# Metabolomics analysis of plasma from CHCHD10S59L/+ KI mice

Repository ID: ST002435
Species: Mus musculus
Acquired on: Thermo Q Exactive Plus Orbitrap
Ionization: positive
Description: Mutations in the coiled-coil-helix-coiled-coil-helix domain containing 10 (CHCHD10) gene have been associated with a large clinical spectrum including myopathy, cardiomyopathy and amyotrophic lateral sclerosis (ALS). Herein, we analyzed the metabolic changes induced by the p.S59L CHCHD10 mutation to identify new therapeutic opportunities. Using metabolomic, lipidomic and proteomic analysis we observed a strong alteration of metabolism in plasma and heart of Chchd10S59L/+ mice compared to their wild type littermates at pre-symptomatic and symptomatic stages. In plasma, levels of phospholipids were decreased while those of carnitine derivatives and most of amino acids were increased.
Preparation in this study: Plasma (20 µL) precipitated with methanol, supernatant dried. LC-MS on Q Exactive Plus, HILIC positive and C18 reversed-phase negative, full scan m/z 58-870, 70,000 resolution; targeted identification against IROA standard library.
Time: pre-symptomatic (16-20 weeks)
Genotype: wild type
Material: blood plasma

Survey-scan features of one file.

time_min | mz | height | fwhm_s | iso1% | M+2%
1.23 | 179.180 | 1.1e6 | 6 | - | -
1.23 | 216.160 | 8.5e5 | 3 | - | -
1.23 | 83.050 | 7.7e5 | 7 | - | -
1.24 | 312.290 | 1.9e6 | 3 | - | -
1.24 | 468.391 | 1.6e6 | 3 | - | -
1.24 | 167.143 | 1.6e6 | 4 | - | -
1.24 | 351.254 | 1.6e6 | 3 | - | -
1.24 | 322.275 | 1.5e6 | 5 | - | -
1.24 | 177.164 | 1.5e6 | 8 | - | -
1.24 | 511.521 | 1.4e6 | 2 | - | -
1.24 | 422.364 | 1.4e6 | 4 | - | -
1.24 | 325.249 | 1.3e6 | 4 | - | -
1.24 | 307.191 | 1.3e6 | 6 | - | -
1.24 | 119.069 | 1.1e6 | 4 | - | -
1.24 | 387.182 | 1.1e6 | 5 | - | -
1.24 | 255.159 | 9.1e5 | 3 | - | -
1.24 | 404.353 | 7.9e5 | 3 | - | -
1.24 | 473.295 | 6.3e5 | 2 | - | -
1.24 | 100.076 | 1.9e6 | 3 | - | -
1.24 | 209.190 | 1.1e6 | 3 | - | -
1.24 | 438.359 | 1.1e6 | 3 | - | -
1.24 | 432.239 | 1.0e6 | 3 | - | -
1.24 | 416.326 | 6.6e5 | 2 | - | -
1.25 | 299.269 | 1.5e6 | 3 | - | -
1.25 | 535.521 | 1.5e6 | 2 | - | -
1.25 | 237.149 | 1.2e6 | 6 | - | -
1.25 | 59.036 | 1.1e6 | 4 | - | -
1.25 | 211.133 | 1.1e6 | 11 | - | -
1.25 | 71.085 | 1.0e6 | 5 | - | -
1.25 | 451.391 | 9.6e5 | 1 | - | -
1.25 | 136.121 | 6.1e5 | 3 | - | -
1.25 | 111.117 | 1.3e6 | 3 | - | -
1.25 | 127.112 | 1.3e6 | 5 | - | -
1.25 | 80.050 | 1.0e6 | 6 | - | -
1.25 | 609.521 | 9.2e5 | 2 | - | -
1.25 | 415.322 | 1.4e6 | 4 | - | -
1.25 | 238.217 | 1.3e6 | 2 | - | -
1.25 | 72.285 | 1.3e6 | 2 | - | -
1.25 | 244.215 | 1.2e6 | 3 | - | -
1.25 | 340.286 | 1.1e6 | 3 | - | -
1.25 | 108.089 | 7.8e5 | 4 | - | -
1.26 | 97.065 | 1.8e6 | 6 | - | -
1.26 | 445.263 | 1.7e6 | 2 | - | -
1.26 | 592.514 | 1.2e6 | 2 | - | -
1.26 | 491.458 | 1.2e6 | 3 | - | -
1.26 | 203.180 | 5.7e5 | 3 | - | -
1.26 | 613.493 | 1.9e6 | 2 | - | -
1.26 | 591.511 | 1.7e6 | 4 | - | -
1.26 | 266.249 | 1.7e6 | 5 | - | -
1.26 | 249.222 | 1.3e6 | 5 | - | -
1.26 | 199.189 | 1.2e6 | 5 | - | -
1.26 | 389.198 | 7.9e5 | 4 | - | -
1.26 | 112.076 | 7.3e5 | 45 | - | -
1.27 | 247.206 | 1.9e6 | 5 | - | -
1.27 | 151.148 | 1.8e6 | 7 | - | -
1.27 | 264.234 | 9.6e5 | 3 | - | -
1.27 | 740.881 | 9.5e5 | 2 | - | -
1.27 | 342.265 | 9.3e5 | 5 | - | -
1.27 | 369.265 | 9.0e5 | 1 | - | -
1.27 | 151.116 | 8.8e5 | 8 | - | -
1.27 | 577.532 | 6.5e5 | 2 | - | -
1.27 | 294.128 | 1.7e6 | 3 | - | -
1.27 | 219.211 | 1.6e6 | 3 | - | -
1.27 | 191.180 | 1.6e6 | 7 | - | -
1.27 | 593.526 | 1.4e6 | 2 | - | -
1.27 | 266.095 | 1.3e6 | 2 | - | -
1.27 | 291.254 | 1.2e6 | 3 | - | -
1.27 | 158.154 | 1.2e6 | 4 | - | -
1.27 | 340.249 | 1.1e6 | 5 | - | -
1.27 | 437.412 | 9.3e5 | 2 | - | -
1.27 | 300.254 | 7.9e5 | 3 | - | -
1.27 | 289.181 | 7.9e5 | 5 | - | -
1.27 | 478.199 | 5.6e5 | 2 | - | -
1.28 | 276.205 | 1.8e6 | 4 | - | -
1.28 | 125.016 | 1.3e6 | 3 | - | -
1.28 | 170.126 | 7.9e5 | 3 | - | -
1.28 | 160.134 | 7.0e5 | 1 | - | -
1.28 | 316.225 | 1.8e6 | 3 | - | -
1.28 | 146.060 | 1.6e6 | 3 | - | -
1.28 | 328.286 | 1.3e6 | 5 | - | -
1.28 | 271.228 | 1.3e6 | 3 | - | -
1.28 | 363.311 | 1.3e6 | 2 | - | -
1.28 | 224.084 | 1.2e6 | 3 | - | -
1.28 | 235.206 | 1.2e6 | 3 | - | -
1.28 | 209.055 | 1.2e6 | 3 | - | -
1.28 | 324.254 | 1.0e6 | 3 | - | -
1.28 | 410.364 | 8.7e5 | 2 | - | -
1.28 | 149.101 | 7.1e5 | 2 | - | -
1.28 | 382.296 | 6.6e5 | 3 | - | -
1.28 | 621.485 | 6.4e5 | 3 | - | -
1.28 | 106.074 | 6.0e5 | 2 | - | -
1.29 | 403.216 | 1.7e6 | 2 | 40 | -
1.29 | 253.217 | 1.7e6 | 3 | - | -
1.29 | 265.217 | 1.6e6 | 5 | - | -
1.29 | 236.201 | 1.5e6 | 3 | - | -
1.29 | 338.270 | 1.3e6 | 3 | - | -
1.29 | 219.175 | 1.3e6 | 4 | - | -
1.29 | 364.251 | 7.9e5 | 2 | - | -
1.29 | 322.159 | 6.0e5 | 2 | - | -
1.29 | 140.107 | 5.4e5 | 7 | - | -
1.29 | 165.164 | 1.5e6 | 6 | - | -
1.29 | 172.170 | 1.4e6 | 2 | - | -
1.29 | 224.202 | 1.4e6 | 6 | - | -
1.29 | 607.506 | 1.3e6 | 3 | - | -
1.29 | 605.490 | 9.1e5 | 4 | - | -
1.29 | 380.338 | 8.9e5 | 3 | - | -
1.29 | 201.164 | 8.5e5 | 1 | - | -
1.29 | 217.196 | 8.3e5 | 4 | - | -
1.29 | 257.231 | 8.0e5 | 2 | - | -
1.29 | 121.065 | 7.3e5 | 7 | - | -
1.29 | 263.201 | 6.2e5 | 4 | - | -
1.29 | 368.281 | 5.3e5 | 2 | - | -
1.29 | 226.081 | 5.0e5 | 1 | - | -
1.29 | 291.217 | 1.7e6 | 4 | - | -
1.29 | 166.087 | 1.3e6 | 6 | - | -
1.29 | 267.160 | 8.5e5 | 5 | - | -
1.29 | 290.161 | 6.3e5 | 1 | - | -
1.29 | 349.202 | 6.3e5 | 2 | - | -
1.29 | 253.144 | 6.1e5 | 3 | - | -
1.29 | 249.149 | 4.8e5 | 2 | - | -
1.29 | 72.024 | 4.4e5 | 2 | - | -
1.30 | 268.191 | 1.8e6 | 2 | - | -
1.30 | 209.073 | 6.5e5 | 2 | - | -
1.30 | 405.192 | 5.6e5 | 3 | - | -
1.30 | 475.389 | 5.3e5 | 2 | - | -
1.30 | 424.235 | 4.5e5 | 2 | - | -
1.30 | 223.170 | 1.7e6 | 3 | - | -
1.30 | 354.301 | 1.6e6 | 2 | - | -
1.30 | 205.159 | 1.0e6 | 2 | - | -
1.30 | 251.139 | 9.4e5 | 2 | - | -
1.30 | 252.233 | 8.1e5 | 5 | - | -
1.30 | 324.135 | 7.5e5 | 1 | - | -
1.30 | 316.276 | 5.9e5 | 2 | - | -
1.30 | 348.194 | 5.7e5 | 1 | - | -
1.30 | 227.212 | 5.5e5 | 2 | - | -
1.30 | 250.179 | 5.3e5 | 1 | - | -
1.30 | 300.217 | 5.0e5 | 2 | - | -
1.31 | 144.982 | 1.8e6 | 3 | - | -
1.31 | 274.181 | 1.7e6 | 2 | - | -
1.31 | 177.128 | 1.5e6 | 8 | - | -
1.31 | 159.117 | 1.4e6 | 8 | - | -
1.31 | 251.086 | 1.3e6 | 3 | - | -
1.31 | 421.380 | 1.2e6 | 3 | - | -
1.31 | 307.239 | 1.1e6 | 4 | - | -
1.31 | 285.124 | 1.1e6 | 3 | - | -
1.31 | 229.181 | 1.0e6 | 2 | - | -
1.31 | 270.207 | 9.8e5 | 3 | - | -
1.31 | 207.175 | 8.5e5 | 5 | - | -
1.31 | 329.187 | 8.4e5 | 2 | - | -
1.31 | 362.167 | 8.0e5 | 2 | - | -
1.31 | 313.192 | 7.6e5 | 2 | - | -
1.31 | 222.186 | 7.1e5 | 3 | - | -
1.31 | 373.307 | 7.1e5 | 4 | - | -
1.31 | 283.203 | 6.5e5 | 2 | - | -
1.31 | 99.081 | 6.3e5 | 13 | - | -
1.31 | 364.285 | 5.0e5 | 2 | - | -
1.31 | 129.091 | 4.4e5 | 2 | - | -
1.31 | 217.155 | 1.5e6 | 2 | - | -
1.31 | 391.179 | 1.4e6 | 4 | - | -
1.31 | 623.501 | 1.1e6 | 3 | - | -
1.31 | 272.223 | 1.1e6 | 3 | - | -
1.31 | 146.981 | 7.7e5 | 3 | - | -
1.31 | 162.136 | 5.5e5 | 1 | - | -
1.31 | 338.234 | 5.4e5 | 3 | - | -
1.31 | 187.149 | 4.9e5 | 3 | - | -
1.31 | 380.243 | 4.7e5 | 2 | - | -
1.31 | 250.217 | 3.8e5 | 2 | - | -
1.32 | 296.223 | 2.0e6 | 2 | - | -
1.32 | 274.217 | 1.3e6 | 6 | - | -
1.32 | 350.232 | 1.3e6 | 5 | - | -
1.32 | 347.223 | 1.3e6 | 2 | - | -
1.32 | 302.176 | 9.9e5 | 2 | - | -
1.32 | 511.412 | 9.4e5 | 2 | - | -
1.32 | 350.210 | 8.0e5 | 4 | - | -
1.32 | 252.196 | 6.7e5 | 5 | - | -
1.32 | 354.265 | 6.6e5 | 4 | - | -
1.32 | 352.248 | 5.8e5 | 5 | - | -
1.32 | 309.254 | 5.5e5 | 3 | - | -
1.32 | 716.569 | 5.4e5 | 2 | - | -
1.32 | 131.090 | 4.0e5 | 3 | - | -
1.32 | 355.212 | 3.6e5 | 1 | - | -
1.32 | 197.154 | 1.9e6 | 2 | - | -
1.32 | 284.223 | 1.8e6 | 4 | - | -
1.32 | 452.396 | 1.4e6 | 3 | - | -
1.32 | 178.100 | 1.2e6 | 2 | - | -
1.32 | 342.229 | 1.1e6 | 5 | - | -
1.32 | 290.176 | 1.1e6 | 2 | - | -
1.32 | 279.171 | 9.2e5 | 5 | - | -
1.32 | 282.207 | 8.9e5 | 3 | - | -
1.32 | 322.239 | 8.5e5 | 5 | - | -
1.32 | 169.086 | 8.5e5 | 4 | - | -
1.32 | 186.113 | 8.3e5 | 3 | - | -
1.32 | 407.174 | 8.2e5 | 3 | - | -
1.32 | 423.396 | 8.2e5 | 2 | - | -
1.32 | 207.123 | 8.1e5 | 3 | - | -
1.32 | 377.200 | 6.8e5 | 2 | - | -
1.32 | 231.211 | 6.5e5 | 6 | - | -
1.32 | 625.516 | 6.5e5 | 2 | - | -
1.32 | 284.186 | 6.5e5 | 3 | - | -
1.32 | 111.045 | 5.9e5 | 3 | - | -
